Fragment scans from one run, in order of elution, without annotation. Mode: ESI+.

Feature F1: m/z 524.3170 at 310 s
strong (>30%): 357.185 211.130 381.262 187.053
medium (5-30%): 245.109 305.133 409.175 245.039 171.133 391.164 207.015 85.031 221.029 329.128 433.246 185.016 281.114 349.157 209.097 99.038 169.049 293.180 373.157 140.987 427.183 154.147 247.115 124.971 137.057 263.042 93.073 103.036 225.027 263.131 271.131 339.177

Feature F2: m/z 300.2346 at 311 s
strong (>30%): 300.231 298.218 159.070
medium (5-30%): 184.076 172.076 173.084 185.083
weak (<5%): 175.068 160.072 170.048 190.080 248.952 186.031 186.086 201.085 117.070 212.109 298.365 168.085 176.068 200.106 203.018 110.973 171.005 183.080 203.891 186.068 245.105 276.126 192.063 161.020 238.130 173.213 167.033 186.198 283.150

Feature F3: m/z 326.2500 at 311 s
strong (>30%): 326.247 324.233 159.070 172.076 198.089
medium (5-30%): 184.075 160.074 183.069 190.027 185.082 173.083 210.087 199.098 186.089
weak (<5%): 224.100 161.076 180.052 227.097 196.085 222.110 130.067 303.929 158.057 176.013 211.113 146.031 260.775 174.069 255.124 269.169 309.140 311.161 203.063 225.113 296.200 191.074

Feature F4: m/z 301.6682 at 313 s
strong (>30%): 159.069 172.078 160.073 299.225 175.068 188.065
medium (5-30%): 129.052 146.058 263.046 286.180 185.064 189.071 247.146 219.072 162.057 184.065 187.106 194.003 273.222 92.062 132.089 162.967 186.059 227.088 193.080 209.084 158.098 164.983 176.060 263.118 282.251 113.967 173.076 212.908 203.018

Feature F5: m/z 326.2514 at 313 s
strong (>30%): 326.248 172.077
medium (5-30%): 324.236 184.073 159.070 198.092 186.094 185.083 173.079 174.081 196.077 210.091 270.185
weak (<5%): 199.101 160.080 276.943 187.090 176.077 193.954 146.059 162.084 235.111 296.201 211.103 212.104 200.114 284.246 161.085 227.117 256.165 201.114 203.100 190.028 249.305 271.024 175.064

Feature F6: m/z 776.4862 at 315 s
strong (>30%): 561.298 543.283 562.297
medium (5-30%): 409.174 415.238 451.281 85.030 544.296 305.123 263.041 245.109 366.217 391.165 329.129 331.131 245.032 153.129 378.260 171.140 221.033 288.119 563.299 755.499 313.136 355.211 201.004 451.777 269.109 302.188 433.248 177.007 317.134 227.093 335.138 290.160 397.231

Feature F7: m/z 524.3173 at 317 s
strong (>30%): 381.262 357.188 211.131 331.139 287.115
medium (5-30%): 409.180 245.109 263.113 305.130 185.014 317.126 203.020 245.032 415.235 263.041 153.128 169.044 433.257 209.083 203.091 227.093 221.033 171.141 269.110 85.033 161.010 221.104 329.134 355.206 112.990 173.018 158.990 397.226 323.136 332.150 391.167

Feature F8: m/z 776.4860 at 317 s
strong (>30%): 561.295 543.283 415.235 147.069 245.035 562.304 409.170
medium (5-30%): 397.225 391.159 85.028 544.291 263.040 171.141 301.136 305.126 563.306 287.116 221.029 173.009 153.127 263.113 433.242 585.372 129.053 329.135 755.485 264.042 451.280 357.220 378.253 205.085 347.123 289.135 349.172 378.738 209.084

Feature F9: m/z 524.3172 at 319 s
strong (>30%): 381.259 357.183 211.133
medium (5-30%): 263.119 71.051 177.006 415.236 245.090 263.045 289.134 201.007 317.126 411.197 305.113 433.250 187.093 229.138 382.259 159.044 228.087 409.179 169.044 196.085 329.133 373.160 110.982 242.150 397.216 81.073 84.963 180.991 262.105 98.977 173.016 235.061 116.987

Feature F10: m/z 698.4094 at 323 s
strong (>30%): 409.290 315.107 185.011 245.030
medium (5-30%): 503.251 555.344 305.120 129.054 589.335 177.007 203.023 391.099 211.130 531.277 333.121 171.067 385.219 201.014 438.216 520.216 409.167 85.028 169.046 419.194 537.229 349.147 203.086 392.157 83.053 153.128 86.036 572.313 187.026 201.080 286.179 240.095

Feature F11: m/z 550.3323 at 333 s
strong (>30%): 407.274 357.188 211.131 263.042 305.130
medium (5-30%): 203.019 173.012 203.103 423.239 237.112 331.153 263.113 245.108 253.122 286.183 409.167 317.130 264.040 323.142 221.034 275.131 140.992 349.151 281.127 166.016 185.009 329.126 381.235 416.228 190.010 289.130 358.189 235.100 172.869 209.075 239.105

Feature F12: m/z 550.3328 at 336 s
strong (>30%): 357.190 407.275 409.166 211.130 299.117 263.044 331.139
medium (5-30%): 317.130 271.118 287.125 379.159 179.143 305.128 245.107 245.034 287.706 289.201 185.071 391.165 459.265 308.144 221.039 227.094 408.278 203.031 338.228 281.113 425.260 441.243 237.138 272.123 275.129 184.005 231.082 232.061 268.177

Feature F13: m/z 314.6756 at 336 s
strong (>30%): 175.062 188.068 172.075 146.060 189.075
medium (5-30%): 186.056 202.078 160.075 162.057 174.059 83.053 161.056 95.089 214.082 227.097 245.103 184.074 296.196 73.085 217.029 218.996 116.988 178.981 198.090 184.992 199.109 221.114 292.145 190.080 200.077 211.135 176.068 177.068 154.068 312.213 187.052

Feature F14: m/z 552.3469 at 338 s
strong (>30%): 357.191 409.295 407.277 211.134 305.119
medium (5-30%): 153.126 385.211 237.141 358.191 408.272 177.008 443.274 245.033 335.151 249.143 331.146 71.051 239.167 269.107 310.183 391.269 410.175 286.175 287.150 304.174 461.316 231.138 245.115 314.080 379.159 378.291 503.315 297.156 326.134 427.184 89.065

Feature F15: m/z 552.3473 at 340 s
strong (>30%): 409.292 357.192 211.130 385.211 273.140 409.174 185.014
medium (5-30%): 245.100 203.020 315.146 239.166 331.149 443.274 245.036 221.096 263.037 305.132 313.103 201.098 391.159 177.006 461.277 158.988 227.095 149.008 315.948 119.964 323.160 281.131 316.140 426.244 187.061 287.118 358.172 171.139 181.146

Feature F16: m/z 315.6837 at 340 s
strong (>30%): 175.062
medium (5-30%): 188.074 186.055 174.055 176.065 189.077 147.063 200.066 167.078 159.072 297.332 162.057 110.993 257.247 216.101 202.088 229.100 241.130 172.078 296.322 177.064 146.059 176.983 227.106 237.119 254.840 263.097 98.975 160.075 161.061 230.927 272.169
weak (<5%): 199.096 183.098 189.001 221.096

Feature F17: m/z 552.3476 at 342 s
strong (>30%): 357.187 409.295 211.132 203.025 305.126 409.172 443.267
medium (5-30%): 273.145 385.215 461.280 245.034 263.040 185.010 373.158 227.098 199.172 358.189 263.113 255.133 425.258 245.106 331.159 193.949 313.167 169.051 246.035 329.123 159.000 221.028 318.124 176.994 316.156 391.307 278.175 411.203 419.204

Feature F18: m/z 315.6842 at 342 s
strong (>30%): 175.064 188.074 186.057
medium (5-30%): 216.101 146.059 189.068 176.067 247.106 172.074 203.055 147.069 97.988 126.925 130.064 133.021 158.980 199.060 263.097 302.177 161.012 245.112 153.057 156.045 262.137 257.166 174.053 187.070 163.081 159.101 202.086 227.107 258.158 273.144 170.065 177.085 226.119

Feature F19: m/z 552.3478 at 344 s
strong (>30%): 357.189 409.293 211.132 286.175
medium (5-30%): 169.046 385.213 239.160 313.093 221.035 333.148 409.172 289.133 535.324 85.026 263.049 273.132 466.258 203.021 287.118 419.199 291.149 268.174 315.151 330.222 449.996 141.018 423.215 177.006 245.032 309.164 158.996 349.146 180.991 215.025 323.144 342.143

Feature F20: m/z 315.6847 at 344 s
strong (>30%): 175.065 188.074 186.055
medium (5-30%): 198.090 147.067 146.060 216.101 189.077 313.200 200.105 296.336 90.012 303.141 308.066 241.110 180.075 174.072 187.057 203.027 214.086 177.068 181.068 161.012 201.098 129.068 176.069 218.101 248.098 255.981 272.158 160.067 221.105 226.088 161.984 228.126 273.137

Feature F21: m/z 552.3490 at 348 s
strong (>30%): 409.292 357.189 211.130 203.027 98.975
medium (5-30%): 263.046 305.130 385.230 409.178 239.161 443.272 273.134 315.144 255.130 245.036 291.153 263.123 181.161 349.146 209.094 287.118 187.054 177.009 161.012 169.044 185.016 158.994 219.036 85.030 462.285 173.010 231.118 221.029 295.176 153.002 191.016

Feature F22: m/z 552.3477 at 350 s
strong (>30%): 409.292 357.188 211.132 385.218
medium (5-30%): 239.164 340.315 71.055 169.046 185.009 203.028 129.053 173.021 187.061 443.255 273.133 181.154 391.163 425.251 124.993 85.028 87.044 246.105 267.031 327.114 189.041 198.090 205.022 461.275 462.334 135.117 329.127 410.290 158.997 175.942 333.165 185.088

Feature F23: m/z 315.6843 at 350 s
strong (>30%): 175.066 188.072 187.061 202.084
medium (5-30%): 189.080 146.063 132.045 237.109 184.109 199.074 296.366 270.186 272.148 147.071 168.084 173.079 215.100 298.344 104.999 176.064 163.065 186.060 245.116 296.192 160.084 248.943 273.127 192.063 216.101 221.068 174.050 313.201 158.997 263.098

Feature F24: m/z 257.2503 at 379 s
strong (>30%): 175.063 186.054 147.066
medium (5-30%): 201.070 202.084 177.042 188.076 159.069 176.079 145.988 200.071 157.089 222.938 234.944 189.076 146.062

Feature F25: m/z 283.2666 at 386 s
strong (>30%): 186.054 175.065
medium (5-30%): 200.068 146.058 188.068 201.081 174.063 147.068 198.089 252.130 159.072 162.049 177.161
weak (<5%): 214.090 102.042 158.057 231.120 164.149 258.167 132.081 144.100 189.074 266.249

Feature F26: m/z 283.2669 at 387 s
strong (>30%): 186.055
medium (5-30%): 175.066 188.067 200.073 97.100 196.067 147.068 202.113 244.167 92.061 156.171 184.082 174.052 266.155 146.062 160.078 177.169 191.171 201.079 107.053
weak (<5%): 226.098 121.097 134.059 189.079 257.175 154.068 198.098 159.076 214.081

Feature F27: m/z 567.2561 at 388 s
strong (>30%): 294.059 295.062
medium (5-30%): 296.065 200.054 266.058 507.398 267.071 265.255 284.159 109.094 157.121 252.028 276.189 282.132 141.123 439.710 177.186 181.153 268.166 310.189 329.087 266.145 270.278 440.218 163.154 223.194 200.979 265.137 270.184 327.101 396.226 523.291 82.068 191.180 209.194 238.021

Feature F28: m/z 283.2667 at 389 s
strong (>30%): 186.054
medium (5-30%): 200.065 188.068 146.057 175.068 174.050 202.089 176.071 93.055 165.007 199.050 83.088 184.073 241.109 159.068 95.088 201.078 226.089 167.143 185.086 244.137 135.116 197.076
weak (<5%): 191.176

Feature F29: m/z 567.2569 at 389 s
strong (>30%): 294.061 295.064
medium (5-30%): 265.261 247.224 135.123 163.145 266.072 422.282 266.266 179.177 191.174 563.863 97.100 492.377 223.213 267.258 286.182 323.869 295.191 258.156 300.184 327.038 367.764 564.832
weak (<5%): 139.116 188.072 213.186 250.069 270.184 428.276 110.108 248.242 438.747

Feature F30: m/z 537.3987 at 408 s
strong (>30%): 537.396
medium (5-30%): 260.161 286.174 186.059 281.950 216.992 370.226

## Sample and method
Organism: Pseudomonas aeruginosa
Mass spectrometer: microTOF LC
Study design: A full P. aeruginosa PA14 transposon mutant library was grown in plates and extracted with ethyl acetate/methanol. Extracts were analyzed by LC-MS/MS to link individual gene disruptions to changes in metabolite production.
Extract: ethyl acetate/methanol
Genotype: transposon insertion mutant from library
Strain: PA14
Title: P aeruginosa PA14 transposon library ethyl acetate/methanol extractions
